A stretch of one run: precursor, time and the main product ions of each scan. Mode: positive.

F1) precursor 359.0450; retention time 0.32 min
132.003 5 | 134.019 3 | 138.053 3 | 146.019 2 | 160.035 2 | 189.061 2 | 199.991 12 | 204.025 9 | 226.007 3 | 255.033 7 | 257.049 7 | 261.046 6 | 269.049 47 | 271.064 2 | 281.032 3 | 283.027 2 | 287.059 16 | 301.039 12 | 313.039 1 | 315.054 4 | 339.038 9 | 359.044 100

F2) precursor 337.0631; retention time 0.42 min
132.003 10 | 138.053 5 | 146.019 6 | 149.019 4 | 160.035 3 | 174.992 2 | 175.045 4 | 178.009 4 | 203.077 10 | 204.025 20 | 217.003 4 | 217.056 5 | 221.088 5 | 231.054 2 | 232.912 5 | 233.051 4 | 247.067 5 | 261.046 3 | 279.056 17 | 289.061 2 | 317.057 9 | 337.062 100

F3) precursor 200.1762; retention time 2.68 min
88.969 18 | 90.948 6 | 90.977 15 | 105.070 3 | 106.979 3 | 107.951 8 | 114.972 18 | 117.935 5 | 125.961 11 | 128.107 4 | 128.951 100 | 135.946 32 | 146.962 54 | 153.956 21 | 154.087 4 | 154.123 3 | 155.118 4 | 158.961 38 | 176.970 8 | 176.981 23 | 194.991 4

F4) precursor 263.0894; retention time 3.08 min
90.977 5 | 116.071 13 | 120.081 12 | 263.089 100

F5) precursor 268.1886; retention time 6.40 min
90.977 39 | 136.062 5 | 155.114 2 | 158.964 12 | 268.189 100

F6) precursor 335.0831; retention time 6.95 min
105.070 3 | 236.014 21 | 253.017 100 | 254.025 63 | 271.028 4 | 299.201 5 | 311.043 3 | 317.211 5 | 335.083 26

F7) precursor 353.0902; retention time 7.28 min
80.948 62 | 87.928 29 | 90.977 85 | 158.964 39 | 288.929 71 | 311.063 41 | 353.090 100

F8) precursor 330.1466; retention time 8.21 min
81.070 6 | 90.977 100 | 109.102 3 | 149.133 4 | 220.935 58 | 262.160 9 | 271.110 4 | 277.216 10 | 288.921 12 | 311.061 4 | 311.092 4 | 330.147 58

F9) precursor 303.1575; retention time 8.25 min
90.977 47 | 103.122 2 | 105.071 2 | 121.102 3 | 129.891 2 | 220.935 14 | 238.947 3 | 262.148 2 | 292.244 2 | 303.157 100

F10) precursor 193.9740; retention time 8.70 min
98.061 9 | 108.962 3 | 110.036 10 | 111.969 6 | 112.006 3 | 129.980 4 | 130.017 13 | 135.044 20 | 148.077 3 | 148.112 4 | 152.948 6 | 153.041 100 | 154.025 15 | 166.086 7 | 170.958 8 | 170.972 4 | 171.038 11

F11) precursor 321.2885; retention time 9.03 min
225.195 2 | 263.198 3 | 303.142 3 | 303.232 3 | 321.288 100

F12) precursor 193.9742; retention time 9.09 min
98.060 12 | 110.036 5 | 111.969 5 | 120.081 5 | 130.017 11 | 135.045 16 | 148.112 5 | 152.071 5 | 152.949 3 | 153.041 100 | 154.025 16 | 166.086 4 | 170.959 8 | 171.038 3

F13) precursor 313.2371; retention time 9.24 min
81.069 3 | 141.127 6 | 249.222 8 | 277.217 7 | 282.279 100 | 295.228 4 | 296.295 47 | 313.236 72

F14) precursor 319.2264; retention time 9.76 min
79.055 3 | 81.071 3 | 87.045 9 | 91.055 6 | 93.071 5 | 95.086 3 | 97.066 7 | 105.070 7 | 115.039 6 | 117.070 3 | 119.086 8 | 123.081 3 | 125.060 3 | 131.086 3 | 133.102 3 | 139.076 3 | 149.096 4 | 151.076 3 | 189.164 15 | 273.221 3 | 301.218 5 | 319.225 100

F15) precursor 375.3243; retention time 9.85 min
81.071 45 | 90.978 100 | 97.102 53 | 107.086 57 | 109.102 69 | 111.080 36 | 173.118 72 | 255.946 35 | 284.101 34 | 339.271 33 | 357.278 99

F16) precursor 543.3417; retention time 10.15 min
407.241 100 | 543.341 64

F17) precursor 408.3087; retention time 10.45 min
81.019 100 | 94.027 43 | 95.035 4 | 108.042 12 | 122.058 8 | 136.073 13 | 150.089 18 | 164.105 20 | 178.120 19 | 192.136 14 | 206.152 16 | 220.167 5 | 221.175 36 | 236.162 6 | 248.163 8 | 250.178 99 | 266.173 30 | 278.210 6 | 406.292 4

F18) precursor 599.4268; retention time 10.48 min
136.076 6 | 141.055 5 | 169.050 25 | 202.123 10 | 203.107 9 | 204.138 27 | 230.118 64 | 232.133 76 | 248.128 13 | 258.113 14 | 260.128 12 | 276.123 64 | 278.139 11 | 294.134 21 | 304.118 29 | 322.129 100 | 332.186 4 | 340.139 4 | 350.196 4 | 378.191 45 | 452.264 5 | 508.327 9

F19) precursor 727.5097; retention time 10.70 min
256.133 37 | 257.117 12 | 258.149 12 | 260.129 13 | 284.128 100 | 286.144 57 | 302.139 65 | 304.155 13 | 312.123 28 | 314.139 19 | 330.134 88 | 332.149 21 | 348.144 48 | 358.130 22 | 358.201 29 | 376.139 68 | 386.196 41 | 394.150 74 | 404.207 34 | 450.213 42 | 460.269 30 | 506.276 33

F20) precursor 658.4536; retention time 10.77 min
187.076 53 | 191.070 17 | 215.070 99 | 217.086 25 | 219.065 43 | 233.081 62 | 235.097 24 | 243.065 39 | 261.076 56 | 261.149 23 | 263.092 48 | 275.128 29 | 279.086 33 | 289.144 99 | 307.081 55 | 317.139 100 | 325.092 29 | 335.149 31 | 363.217 41 | 381.155 32 | 391.212 90 | 437.217 25

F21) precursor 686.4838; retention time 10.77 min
187.076 35 | 215.071 78 | 217.087 18 | 219.066 22 | 233.081 40 | 235.097 18 | 243.065 26 | 261.076 38 | 261.149 16 | 263.092 27 | 275.128 20 | 279.087 23 | 289.144 86 | 307.082 35 | 317.139 79 | 325.092 27 | 335.149 30 | 363.217 41 | 381.155 30 | 391.212 100 | 437.218 27 | 465.286 23

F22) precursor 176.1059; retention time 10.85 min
82.053 8 | 93.045 4 | 94.053 16 | 95.061 4 | 108.069 5 | 134.071 41 | 135.079 100 | 153.090 4 | 176.106 45

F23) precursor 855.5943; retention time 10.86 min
282.150 10 | 310.144 42 | 328.155 17 | 338.139 56 | 340.155 14 | 356.150 54 | 366.133 9 | 374.160 20 | 384.145 68 | 402.155 100 | 412.212 14 | 420.166 21 | 430.150 23 | 440.207 17 | 448.161 56 | 458.218 39 | 476.228 9 | 504.223 37 | 514.280 34 | 532.292 11 | 588.354 12 | 634.358 14

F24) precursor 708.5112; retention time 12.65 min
327.079 11 | 383.141 26 | 439.204 52 | 440.207 3 | 495.266 100 | 496.270 6 | 497.273 7 | 551.329 49 | 553.335 4 | 607.392 55 | 609.397 5 | 663.454 42 | 665.460 4

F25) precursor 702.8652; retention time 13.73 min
90.977 32 | 158.964 48 | 226.952 100 | 294.939 5 | 362.927 23 | 430.914 6

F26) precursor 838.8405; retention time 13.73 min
90.977 24 | 158.964 37 | 226.952 100 | 294.938 5 | 362.927 33 | 430.914 26

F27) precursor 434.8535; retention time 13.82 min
90.977 100 | 220.935 81 | 288.922 38

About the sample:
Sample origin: Mus musculus
MS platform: Q Exactive
Preparation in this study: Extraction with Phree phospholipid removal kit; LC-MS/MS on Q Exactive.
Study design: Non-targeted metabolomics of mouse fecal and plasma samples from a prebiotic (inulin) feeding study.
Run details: extract: Phree phospholipid removal kit; treatment: inulin prebiotic; material: plasma
Title: Plasma and Fecal Samples
MassIVE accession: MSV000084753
